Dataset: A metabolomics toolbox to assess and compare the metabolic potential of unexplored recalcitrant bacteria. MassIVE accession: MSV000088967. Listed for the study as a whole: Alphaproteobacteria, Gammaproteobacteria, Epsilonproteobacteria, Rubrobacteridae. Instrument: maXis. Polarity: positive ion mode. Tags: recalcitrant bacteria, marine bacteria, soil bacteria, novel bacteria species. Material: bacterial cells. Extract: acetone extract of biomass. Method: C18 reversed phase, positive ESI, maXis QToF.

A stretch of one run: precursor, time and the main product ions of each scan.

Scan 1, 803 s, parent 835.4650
833.469 2
835.464 100

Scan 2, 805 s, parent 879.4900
877.490 2
879.490 100

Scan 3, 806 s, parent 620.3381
121.075 1
133.086 1
199.133 1
215.128 9
620.338 100

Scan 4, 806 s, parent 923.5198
921.516 3
923.516 100

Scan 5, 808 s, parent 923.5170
921.517 2
923.519 100

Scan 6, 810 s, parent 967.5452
965.539 3
967.545 100

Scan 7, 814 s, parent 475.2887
67.054 6
133.086 3
185.118 3
199.133 16
201.113 6
473.253 16
473.755 11
475.288 100

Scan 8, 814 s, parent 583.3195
89.060 2
185.118 8
199.132 2
215.129 5
583.320 100

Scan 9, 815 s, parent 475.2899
199.133 14
201.112 5
473.255 7
473.755 7
475.289 100

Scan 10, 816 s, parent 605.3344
89.060 3
185.118 9
199.133 5
215.129 6
603.343 3
605.334 100

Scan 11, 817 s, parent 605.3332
89.060 3
133.085 3
185.117 9
199.134 5
215.128 6
603.332 2
603.833 4
605.333 100

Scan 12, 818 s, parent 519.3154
109.101 3
185.119 3
199.134 10
200.136 3
201.113 4
215.128 2
517.281 27
517.781 17
519.314 100

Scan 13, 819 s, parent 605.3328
185.118 11
199.134 10
201.112 3
215.130 5
605.333 100

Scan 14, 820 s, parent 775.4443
773.330 53
775.446 100

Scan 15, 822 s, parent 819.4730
817.355 22
819.472 100

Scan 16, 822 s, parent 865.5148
199.133 6
863.499 26
865.514 100

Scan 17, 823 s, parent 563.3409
199.133 8
215.128 5
561.307 27
561.808 31
563.341 100

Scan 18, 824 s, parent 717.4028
715.405 4
717.404 100

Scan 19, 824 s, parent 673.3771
671.372 13
671.872 6
673.378 100

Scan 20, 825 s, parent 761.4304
759.434 3
761.430 100

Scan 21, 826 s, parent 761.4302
759.433 2
761.430 100

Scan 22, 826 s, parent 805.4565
803.457 3
805.455 100

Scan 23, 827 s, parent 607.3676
199.133 6
215.128 6
605.332 21
605.835 18
607.367 100

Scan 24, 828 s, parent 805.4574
803.457 2
805.456 100

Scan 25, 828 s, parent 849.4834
847.484 3
849.482 100

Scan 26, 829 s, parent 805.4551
803.460 1
805.456 100

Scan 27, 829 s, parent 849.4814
677.374 1
847.485 2
849.483 100

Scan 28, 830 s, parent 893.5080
890.511 1
891.510 3
893.508 100

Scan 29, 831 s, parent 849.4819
847.483 1
849.482 100

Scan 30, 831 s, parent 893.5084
721.396 1
891.512 2
893.508 100

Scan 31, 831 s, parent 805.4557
803.453 1
805.454 100

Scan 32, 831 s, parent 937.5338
934.534 1
935.536 3
937.533 100

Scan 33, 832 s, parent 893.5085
721.398 1
891.512 1
893.509 100

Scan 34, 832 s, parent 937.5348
749.432 1
765.423 1
935.535 2
937.535 100

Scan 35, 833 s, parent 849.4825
849.480 100

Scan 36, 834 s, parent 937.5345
765.426 1
935.533 1
937.536 100

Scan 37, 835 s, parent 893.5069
721.397 1
891.495 1
893.509 100

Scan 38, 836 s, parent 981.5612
793.453 1
809.450 1
979.549 1
981.561 100

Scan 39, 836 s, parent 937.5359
749.432 1
765.420 1
935.521 1
937.534 100

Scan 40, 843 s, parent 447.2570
89.060 6
171.138 18
172.142 3
199.133 4
447.257 100

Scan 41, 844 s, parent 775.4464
773.431 4
775.446 100

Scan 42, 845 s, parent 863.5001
861.493 4
863.498 100

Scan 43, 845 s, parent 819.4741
817.464 5
819.472 100

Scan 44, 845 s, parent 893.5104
893.510 100

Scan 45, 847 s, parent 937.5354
935.548 1
937.536 100

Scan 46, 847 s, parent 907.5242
905.532 4
907.526 100

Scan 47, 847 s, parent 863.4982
861.486 4
863.499 100

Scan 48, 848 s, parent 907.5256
905.510 5
907.526 100

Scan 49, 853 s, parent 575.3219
89.060 3
185.118 8
199.134 15
200.137 4
215.128 6
573.819 5
575.323 100

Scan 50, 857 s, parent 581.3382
190.130 6
199.134 15
215.128 11
579.309 5
581.340 100

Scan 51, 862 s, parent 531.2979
89.060 5
185.117 4
199.133 10
215.128 4
229.144 4
529.295 4
531.296 100

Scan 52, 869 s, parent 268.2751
100.088 5
268.275 100

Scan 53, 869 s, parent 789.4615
786.949 4
787.450 11
789.460 100

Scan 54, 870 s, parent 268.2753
100.087 4
268.275 100

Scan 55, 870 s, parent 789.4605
786.948 2
787.451 6
789.460 100

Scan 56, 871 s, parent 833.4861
831.474 6
833.487 100

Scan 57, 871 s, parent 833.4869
831.478 4
833.487 100

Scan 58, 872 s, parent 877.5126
875.501 4
877.513 100

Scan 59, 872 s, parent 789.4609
787.451 4
789.460 100

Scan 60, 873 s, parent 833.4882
831.482 2
833.488 100
